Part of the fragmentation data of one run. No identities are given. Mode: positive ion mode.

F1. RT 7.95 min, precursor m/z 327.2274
(327.227, 100),(284.299, 18),(314.036, 18),(265.243, 17),(283.271, 17),(284.267, 17),(213.189, 16),(257.287, 15),(289.155, 15),(315.896, 15),(157.122, 13),(266.271, 13),(154.130, 13),(107.085, 12),(276.913, 11),(300.734, 9),(121.101, 7),(283.873, 7),(299.876, 5).

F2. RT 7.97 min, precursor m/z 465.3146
(465.315, 100),(463.342, 19),(82.103, 9),(210.145, 8),(421.343, 8),(430.271, 8),(189.086, 7),(372.173, 7),(217.157, 7),(390.330, 7),(463.407, 7),(351.209, 7),(456.884, 7),(163.114, 7),(447.474, 7),(313.284, 7),(406.330, 7),(462.384, 7),(245.247, 6),(200.097, 6),(435.227, 6),(407.316, 6),(407.342, 6).

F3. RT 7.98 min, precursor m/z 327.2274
(327.227, 100),(266.260, 29),(307.161, 28),(111.083, 20),(295.996, 20),(149.137, 20),(285.306, 20),(311.289, 19),(247.236, 17),(248.234, 16),(284.295, 15),(325.319, 14),(75.025, 14),(263.138, 12),(289.294, 11),(283.090, 6).

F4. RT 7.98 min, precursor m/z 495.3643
(495.365, 100),(493.350, 27),(357.299, 15),(183.069, 15),(427.338, 14),(263.297, 14),(199.127, 13),(265.168, 13),(379.268, 13),(176.120, 12),(201.108, 12),(487.315, 12),(492.417, 12),(115.078, 12),(191.099, 12),(308.834, 12),(381.276, 12),(463.385, 12),(427.293, 11),(455.133, 11),(384.369, 11),(407.317, 11),(345.241, 11),(396.183, 11),(493.216, 10),(215.128, 10),(493.459, 10),(172.113, 9),(297.151, 9),(492.337, 9),(493.269, 9),(177.090, 9),(339.221, 9),(469.321, 9),(321.310, 9),(447.962, 9).

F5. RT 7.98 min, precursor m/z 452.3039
(452.304, 100),(449.333, 65),(450.327, 63),(154.054, 38),(393.287, 37),(329.688, 36),(358.300, 35),(175.135, 33),(185.144, 31),(91.053, 29),(411.252, 29),(176.987, 28),(201.167, 28),(209.048, 28),(353.310, 28),(215.186, 25),(382.231, 25),(197.081, 23),(329.187, 22),(276.165, 22),(315.158, 22),(450.383, 22),(173.148, 21),(241.203, 21),(327.223, 21),(145.108, 20),(395.293, 20),(362.184, 19),(162.795, 19).

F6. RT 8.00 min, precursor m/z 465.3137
(465.310, 100),(407.331, 30),(463.368, 25),(327.225, 22),(463.428, 20),(89.069, 20),(173.135, 19),(361.908, 19),(111.079, 19),(135.118, 19),(351.249, 18),(241.252, 18),(175.119, 17),(147.079, 17),(429.994, 17),(179.105, 16),(418.349, 16),(125.142, 16),(343.266, 16),(410.253, 15),(140.144, 15),(463.282, 15),(241.030, 14),(305.147, 14),(400.279, 14),(243.814, 14),(463.188, 14),(334.250, 14),(378.999, 14),(349.277, 13),(397.304, 12),(429.380, 12),(209.077, 12),(427.313, 12),(428.313, 12),(133.101, 11).

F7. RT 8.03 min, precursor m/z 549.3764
(549.377, 100),(547.359, 30),(165.094, 20),(546.350, 19),(263.080, 19),(267.125, 19),(487.279, 17),(89.060, 16),(211.057, 16),(362.778, 16),(357.332, 15),(193.194, 15),(439.332, 15),(157.087, 14),(289.276, 14),(406.315, 14),(511.374, 14),(328.194, 14),(227.212, 13),(297.167, 13),(137.125, 13),(245.138, 13),(313.282, 13),(298.331, 13),(341.253, 13),(263.135, 12),(277.167, 12),(533.370, 12),(81.030, 12),(515.751, 12),(507.173, 12),(401.362, 11),(457.946, 11),(171.104, 11),(279.204, 11),(438.219, 11).

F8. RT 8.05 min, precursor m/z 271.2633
(271.264, 100),(99.081, 51),(85.101, 47),(115.072, 43),(139.110, 38),(111.117, 37),(158.962, 36),(150.141, 35),(147.002, 33),(103.076, 29),(149.129, 29),(158.186, 27),(109.109, 17),(123.943, 13).

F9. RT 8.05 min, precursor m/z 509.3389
(509.337, 100),(507.334, 21),(507.372, 15),(133.095, 14),(210.113, 13),(276.172, 12),(438.219, 12),(507.545, 11),(341.253, 11),(89.058, 10),(143.105, 10),(498.840, 10),(179.859, 10),(184.076, 10),(163.071, 10),(436.219, 10),(166.082, 9),(449.330, 9),(507.418, 9),(109.101, 9),(116.871, 9),(485.822, 9),(117.088, 9),(177.117, 9),(311.240, 9),(420.373, 9),(113.056, 8),(125.064, 8),(381.290, 8),(408.357, 8),(418.983, 8),(352.215, 8),(217.098, 8),(439.452, 8),(477.343, 8),(506.379, 8).

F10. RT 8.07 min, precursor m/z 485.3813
(485.382, 100),(483.299, 5),(95.085, 3),(483.368, 3),(316.186, 3),(242.214, 3),(293.344, 3),(351.197, 3),(181.171, 3),(188.103, 3),(87.042, 2),(216.080, 2),(136.909, 2),(235.779, 2),(247.188, 2),(178.116, 2),(440.993, 2),(126.091, 2),(254.173, 2),(264.126, 2),(279.198, 2),(308.202, 2),(446.304, 2),(221.869, 2),(386.403, 2),(209.120, 2),(306.163, 2).

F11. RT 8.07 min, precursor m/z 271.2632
(271.261, 100),(233.208, 27),(205.193, 26),(206.857, 9),(211.852, 7).

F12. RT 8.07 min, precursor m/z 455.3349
(455.332, 100),(453.331, 16),(135.079, 10),(76.988, 8),(196.975, 8),(209.083, 8),(173.158, 7),(313.743, 7),(323.384, 7),(387.753, 7),(117.090, 7),(328.256, 7),(453.772, 7),(328.299, 6),(158.960, 6),(301.213, 6),(161.131, 6),(289.273, 6),(112.119, 6),(402.255, 6),(421.282, 6),(438.411, 6),(168.929, 5),(183.136, 5),(270.055, 5),(231.005, 5),(288.276, 5),(306.260, 5),(385.247, 5),(187.146, 5),(435.329, 5),(453.815, 5),(298.788, 5),(335.149, 5),(313.271, 5),(241.159, 5).

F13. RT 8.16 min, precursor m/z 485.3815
(485.382, 100),(483.302, 6),(173.147, 4),(151.145, 4),(467.504, 4),(474.817, 4),(482.361, 4),(389.250, 4),(466.567, 4),(419.480, 3),(117.094, 3),(203.143, 3),(266.228, 3),(291.208, 3),(440.295, 3),(209.934, 3),(451.326, 3),(376.077, 3),(99.046, 3),(483.397, 3),(201.116, 3),(283.179, 3),(253.080, 3),(342.161, 2),(390.432, 2),(465.416, 2),(465.352, 2),(297.270, 2),(387.259, 2),(420.307, 2),(364.295, 2),(350.333, 2),(466.335, 2),(483.341, 2),(329.807, 2).

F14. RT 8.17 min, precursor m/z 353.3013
(353.301, 100),(108.118, 21),(349.326, 19),(83.949, 18),(80.951, 18),(99.065, 18),(127.112, 17),(332.304, 17),(289.276, 16),(339.316, 16),(291.157, 15),(305.244, 15),(133.974, 13),(331.298, 13),(351.212, 13),(275.270, 12),(332.739, 10),(351.342, 10),(291.266, 9),(310.311, 7),(332.097, 5).

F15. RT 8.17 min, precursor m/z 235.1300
(235.131, 100),(124.083, 30),(210.904, 23),(135.058, 22),(81.021, 19).

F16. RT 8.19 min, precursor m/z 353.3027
(353.301, 100),(313.293, 39),(331.304, 34),(249.194, 20),(315.253, 19),(83.066, 18),(158.962, 18),(275.277, 18),(180.102, 17),(318.339, 16),(98.985, 15),(99.062, 15),(192.114, 15),(196.177, 14),(351.372, 14),(322.323, 14),(294.335, 13),(351.344, 13),(278.022, 12),(307.256, 12),(107.093, 12),(97.033, 11),(316.189, 9),(316.327, 9),(338.350, 9),(351.271, 8),(350.321, 6),(332.311, 6).

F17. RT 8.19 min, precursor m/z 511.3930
(511.395, 100),(509.653, 17),(509.323, 13),(491.375, 11),(508.365, 11),(491.680, 10),(509.383, 10),(349.168, 10),(506.336, 9),(235.180, 9),(509.716, 9),(181.080, 8),(231.160, 8),(465.300, 8),(175.113, 8),(216.173, 8),(241.144, 8),(175.147, 7),(508.543, 7),(466.305, 7),(316.210, 7),(419.321, 7),(189.158, 7),(231.211, 7),(442.351, 7),(469.415, 6),(267.158, 6),(341.261, 6),(453.340, 6),(124.904, 6),(187.146, 6),(421.340, 6),(191.175, 6),(241.224, 6),(263.190, 6),(299.252, 6).

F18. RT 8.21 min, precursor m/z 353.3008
(353.301, 100),(351.346, 28),(331.310, 23),(332.306, 22),(210.145, 17),(107.085, 15),(113.096, 15),(317.223, 15),(350.322, 13),(111.117, 13),(131.091, 13),(349.315, 13),(145.106, 13),(351.208, 13),(313.300, 12),(246.233, 11),(300.913, 11),(169.081, 11),(135.084, 10),(265.262, 10),(331.346, 10),(338.332, 10),(333.175, 10),(335.324, 10),(322.323, 10),(158.958, 9),(305.989, 9),(350.262, 8),(307.012, 8),(226.954, 7),(310.300, 7),(317.269, 7),(121.066, 5),(265.800, 5),(99.062, 5),(301.165, 4).

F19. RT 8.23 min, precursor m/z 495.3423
(495.338, 100),(493.351, 74),(226.948, 17),(80.946, 13),(177.117, 13),(138.136, 13),(451.310, 12),(454.346, 11),(181.085, 10),(312.311, 10),(484.846, 10),(301.213, 10),(358.307, 10),(165.122, 10),(486.533, 10),(158.965, 9),(239.165, 9),(457.802, 9),(317.212, 9),(228.193, 9),(313.265, 9),(381.310, 9),(441.255, 9),(493.221, 9),(407.417, 8),(437.300, 8),(89.058, 8),(367.243, 8),(423.191, 8),(90.975, 8).

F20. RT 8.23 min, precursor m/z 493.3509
(493.351, 100),(453.330, 32),(424.317, 24),(351.197, 21),(380.266, 20),(407.321, 19),(466.893, 19),(195.103, 18),(442.267, 18),(311.222, 17),(423.306, 17),(469.976, 17),(237.109, 16),(407.891, 16),(254.195, 16),(389.250, 16),(449.330, 16),(226.155, 16),(353.239, 16),(425.318, 16),(457.372, 16),(133.105, 15),(239.224, 15),(454.332, 15),(270.097, 14),(477.334, 14),(371.762, 14),(160.967, 13).

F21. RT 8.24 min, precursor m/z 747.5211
(747.525, 100),(745.418, 22),(709.372, 15),(745.546, 15),(113.062, 14),(677.519, 14),(412.939, 14),(681.470, 14),(401.262, 14),(744.629, 14),(612.029, 13),(164.920, 13),(271.977, 12),(355.181, 12),(407.325, 12),(359.241, 12),(683.418, 12),(539.681, 12),(266.972, 11),(267.170, 11),(659.092, 11),(745.499, 11),(560.339, 11),(717.472, 11),(116.119, 10),(369.014, 10),(406.332, 10),(585.343, 10),(418.064, 10),(589.508, 10),(655.411, 10),(173.145, 10),(226.948, 10),(267.089, 10),(401.127, 10),(665.311, 10).

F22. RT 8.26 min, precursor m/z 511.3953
(511.393, 100),(509.372, 30),(509.408, 23),(211.094, 18),(161.133, 17),(392.029, 16),(509.868, 16),(213.168, 16),(249.187, 16),(451.361, 14),(109.098, 14),(177.161, 14),(269.176, 14),(508.347, 14),(509.654, 14),(128.952, 13),(205.791, 13),(356.265, 13),(342.198, 13),(509.761, 13),(120.074, 12),(123.114, 12),(187.152, 12),(465.266, 12),(175.111, 12),(243.165, 12),(509.833, 12),(162.125, 12),(175.152, 12),(245.135, 12),(501.336, 12),(201.183, 11),(213.105, 11),(373.120, 11),(385.363, 11),(338.258, 11).

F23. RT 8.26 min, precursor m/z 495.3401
(495.339, 100),(226.951, 29),(493.348, 29),(231.207, 21),(326.172, 15),(484.346, 15),(493.803, 15),(235.204, 14),(244.164, 14),(90.981, 14),(479.343, 14),(450.393, 13),(197.119, 13),(211.097, 13),(475.354, 13),(346.183, 12),(357.137, 12),(450.123, 12),(455.362, 12),(492.386, 11),(353.264, 11),(220.918, 11),(314.264, 10),(367.170, 10),(493.445, 10),(191.104, 10).

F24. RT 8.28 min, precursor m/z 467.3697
(467.370, 100),(153.129, 24),(121.066, 22),(375.718, 21),(107.963, 21),(185.073, 18),(300.275, 18),(465.354, 18),(191.178, 17),(205.195, 17),(252.122, 15),(121.099, 15),(96.093, 14),(123.121, 14),(155.080, 14),(451.364, 14),(144.070, 13),(91.987, 13),(171.117, 13),(226.948, 13),(372.164, 13),(243.962, 12),(349.280, 12),(409.773, 12),(424.315, 12),(247.169, 12),(329.280, 12),(379.219, 11),(151.823, 11),(348.262, 10),(423.312, 10),(464.271, 10),(136.070, 9),(464.674, 9),(382.721, 9),(465.212, 9).

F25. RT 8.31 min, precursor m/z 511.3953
(511.399, 100),(203.183, 13),(329.237, 13),(297.219, 12),(87.044, 11),(509.744, 11),(330.331, 11),(509.356, 10),(397.268, 9),(99.038, 9),(509.320, 8),(180.144, 8),(267.154, 8),(191.110, 8),(398.812, 8),(464.752, 8),(220.936, 7),(283.170, 7),(420.756, 7),(369.178, 7),(213.108, 7),(289.152, 7),(413.255, 7),(508.379, 7),(174.112, 6),(407.827, 6),(302.277, 6),(475.420, 6),(397.221, 6),(469.359, 6),(509.418, 6),(159.118, 6),(263.167, 6),(286.082, 6),(298.220, 6),(469.316, 6).

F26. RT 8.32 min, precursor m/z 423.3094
(423.313, 100),(395.226, 16),(158.999, 12),(415.271, 11),(268.101, 10),(382.235, 10),(193.155, 10),(93.068, 10),(171.941, 10),(203.044, 10),(349.329, 9),(109.097, 9),(149.129, 9),(361.189, 9),(286.954, 9),(121.099, 9),(335.958, 9),(111.115, 8),(420.390, 8),(421.289, 8),(363.241, 8),(377.220, 8),(419.135, 8),(421.356, 8),(367.262, 8),(383.258, 8),(107.080, 7),(271.236, 7),(345.278, 7),(369.710, 7),(377.463, 7),(396.243, 7),(400.251, 7),(288.935, 6),(376.328, 6),(408.398, 6).

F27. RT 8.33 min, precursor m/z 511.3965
(511.400, 100),(509.315, 22),(509.347, 21),(356.923, 13),(447.238, 13),(509.382, 13),(508.359, 12),(189.108, 12),(212.139, 11),(314.226, 11),(509.825, 11),(314.281, 11),(123.044, 10),(191.101, 10),(509.659, 10),(215.145, 10),(463.201, 10),(185.133, 10),(449.394, 10),(143.091, 9),(207.100, 9),(208.138, 9),(297.212, 9),(425.310, 9),(479.379, 9),(495.086, 9),(108.075, 9),(117.088, 9),(342.195, 9),(329.241, 8),(495.392, 8),(440.337, 8),(505.438, 8),(468.391, 8),(125.133, 8),(89.997, 7).

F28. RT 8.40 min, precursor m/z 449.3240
(449.320, 100),(447.292, 22),(429.377, 21),(189.159, 19),(257.200, 16),(83.086, 15),(159.130, 15),(84.053, 13),(284.154, 13),(128.046, 12),(407.260, 12),(271.242, 11),(311.931, 11),(413.360, 11),(447.343, 11),(356.284, 10),(284.184, 10),(400.362, 10),(404.308, 9),(412.370, 9),(443.531, 8),(259.031, 7),(361.355, 6),(430.394, 6),(201.082, 6),(358.310, 6).

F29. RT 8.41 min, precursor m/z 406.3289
(406.330, 100),(360.323, 23),(404.308, 7),(187.144, 5),(404.256, 5),(334.236, 5),(373.344, 5),(210.985, 4),(385.781, 4),(147.026, 4),(175.142, 4),(361.341, 3),(363.415, 3),(404.200, 3),(149.054, 3),(321.146, 3),(191.178, 3),(367.216, 3),(283.227, 3),(341.235, 3),(363.335, 3),(403.672, 3),(135.181, 2),(254.852, 2),(401.775, 2),(350.125, 2).

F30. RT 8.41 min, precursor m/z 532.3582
(532.357, 100),(195.095, 6),(530.418, 6),(529.372, 6),(341.294, 5),(395.218, 4),(227.128, 4),(264.702, 4),(518.384, 4),(530.360, 4),(205.087, 4),(259.166, 4),(521.363, 4),(522.890, 4),(226.951, 4),(257.290, 4),(164.099, 4),(230.147, 4),(363.954, 4),(423.312, 4),(511.397, 3),(119.092, 3),(333.175, 3),(233.111, 3),(342.301, 3),(163.135, 3),(474.107, 3),(272.144, 3),(299.056, 3),(466.378, 3),(515.345, 3).

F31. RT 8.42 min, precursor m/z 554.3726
(554.373, 100),(551.391, 16),(552.389, 11),(551.635, 8),(328.202, 7),(417.236, 7),(298.671, 6),(268.143, 5),(298.355, 5),(177.109, 5),(296.328, 5),(543.373, 5),(189.083, 5),(135.051, 5),(342.209, 5),(542.847, 5),(552.460, 5),(552.606, 5),(524.870, 5),(538.426, 5),(211.095, 4),(500.295, 4),(230.141, 4),(89.058, 4),(132.984, 4),(199.124, 4),(441.256, 4),(488.822, 4),(511.388, 4),(551.855, 4),(395.265, 4),(497.572, 4),(517.940, 4),(352.174, 4),(551.904, 4),(252.277, 4).

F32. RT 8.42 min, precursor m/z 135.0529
(135.054, 100),(135.090, 54).

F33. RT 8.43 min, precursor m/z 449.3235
(449.323, 100),(447.350, 29),(427.297, 16),(447.254, 16),(226.960, 15),(447.310, 15),(307.692, 14),(251.122, 13),(325.272, 13),(213.186, 13),(231.202, 12),(358.311, 12),(380.347, 12),(433.339, 12),(415.287, 12),(121.038, 11),(347.269, 11),(244.174, 11),(90.975, 10),(180.981, 10),(411.361, 10),(412.354, 10),(363.851, 9),(379.909, 9),(445.989, 9),(160.985, 8),(339.291, 8),(156.973, 8),(431.249, 8),(444.894, 8),(277.211, 7),(254.204, 6),(390.703, 6),(235.141, 5),(404.420, 5),(374.447, 5).

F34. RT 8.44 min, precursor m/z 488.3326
(488.331, 100),(423.304, 21),(486.354, 17),(314.244, 16),(485.319, 16),(485.859, 16),(151.040, 13),(183.106, 13),(477.835, 13),(108.083, 12),(358.272, 12),(93.099, 11),(161.137, 11),(214.082, 11),(133.103, 10),(192.181, 10),(235.142, 10),(309.191, 10),(95.084, 9),(479.248, 9),(291.313, 9),(401.298, 9),(468.262, 9),(313.268, 8),(347.187, 8),(470.804, 8),(127.146, 8),(166.092, 8),(414.894, 8),(486.306, 8),(421.328, 8),(478.465, 7),(231.099, 7),(394.439, 7),(453.353, 7),(469.446, 7).

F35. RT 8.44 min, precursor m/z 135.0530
(135.053, 100),(135.091, 38),(134.465, 31).

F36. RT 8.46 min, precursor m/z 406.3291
(406.330, 100),(360.323, 25),(362.331, 7),(391.182, 7),(372.694, 6),(362.365, 6),(303.315, 6),(287.082, 6),(137.062, 6),(179.107, 5),(320.312, 5),(270.982, 5),(360.758, 5),(274.132, 5),(360.240, 5),(404.299, 5),(362.096, 5),(363.255, 5),(169.159, 5),(339.151, 5),(361.326, 5),(260.788, 4),(341.231, 4),(377.258, 4),(256.272, 4),(97.100, 4),(320.262, 4),(357.433, 4),(402.139, 3),(404.215, 3),(349.663, 3),(365.111, 3).

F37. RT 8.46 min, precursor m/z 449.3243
(449.321, 100),(447.248, 27),(115.082, 22),(402.310, 19),(395.976, 18),(145.084, 17),(447.343, 16),(339.279, 16),(193.191, 16),(358.314, 15),(447.310, 14),(243.950, 13),(275.986, 13),(393.672, 13),(411.421, 12),(268.263, 12),(367.265, 12),(411.215, 12),(447.327, 12),(429.371, 11),(412.361, 11),(360.327, 10),(411.033, 10),(430.385, 9),(258.794, 8),(412.321, 8),(446.354, 8),(447.700, 8),(409.281, 4).

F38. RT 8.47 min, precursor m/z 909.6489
(909.647, 100),(907.621, 8),(226.952, 8),(907.668, 7),(498.898, 6),(615.260, 6),(481.383, 6),(823.299, 5),(906.550, 5),(624.791, 5),(860.186, 5),(468.906, 5),(830.368, 5),(507.357, 5),(907.448, 5),(905.892, 5),(173.113, 5),(295.233, 5),(520.359, 5),(819.787, 5),(396.246, 4),(525.311, 4),(775.517, 4),(905.604, 4),(481.248, 4),(872.074, 4),(145.904, 4),(253.881, 4),(451.372, 4),(455.264, 4),(566.897, 4),(233.159, 4),(907.567, 4),(420.254, 4),(366.896, 4),(889.303, 4).

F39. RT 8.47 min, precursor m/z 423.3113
(423.314, 100),(395.225, 44),(95.093, 43),(324.336, 43),(249.162, 42),(421.332, 39),(191.189, 37),(356.258, 37),(400.246, 37),(265.255, 35),(355.262, 35),(365.320, 35),(420.401, 34),(395.300, 33),(341.282, 31),(161.129, 31),(228.241, 29),(376.316, 29),(312.321, 28),(359.203, 24),(421.294, 24),(386.222, 24),(421.364, 24),(179.001, 23),(203.177, 22),(280.272, 21),(367.334, 19),(220.936, 18),(349.707, 16),(249.250, 12),(160.861, 5),(174.017, 5).

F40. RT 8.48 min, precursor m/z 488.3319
(488.331, 100),(486.265, 20),(188.105, 14),(192.928, 14),(230.144, 14),(463.299, 14),(173.132, 14),(177.109, 14),(257.139, 13),(314.310, 13),(423.383, 13),(486.348, 13),(226.957, 12),(397.304, 12),(336.234, 12),(485.297, 12),(233.126, 12),(234.129, 12),(485.396, 11),(477.338, 11),(141.127, 10),(485.327, 10),(446.875, 9),(472.188, 9),(486.520, 9),(352.895, 8).

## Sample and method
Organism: Homo sapiens
MS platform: maXis
Material: hand skin swab
Method: C18 reverse phase, ESI positive, maXis
Clinical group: healthy
Extract: ethanol-water (1:1)
Dataset: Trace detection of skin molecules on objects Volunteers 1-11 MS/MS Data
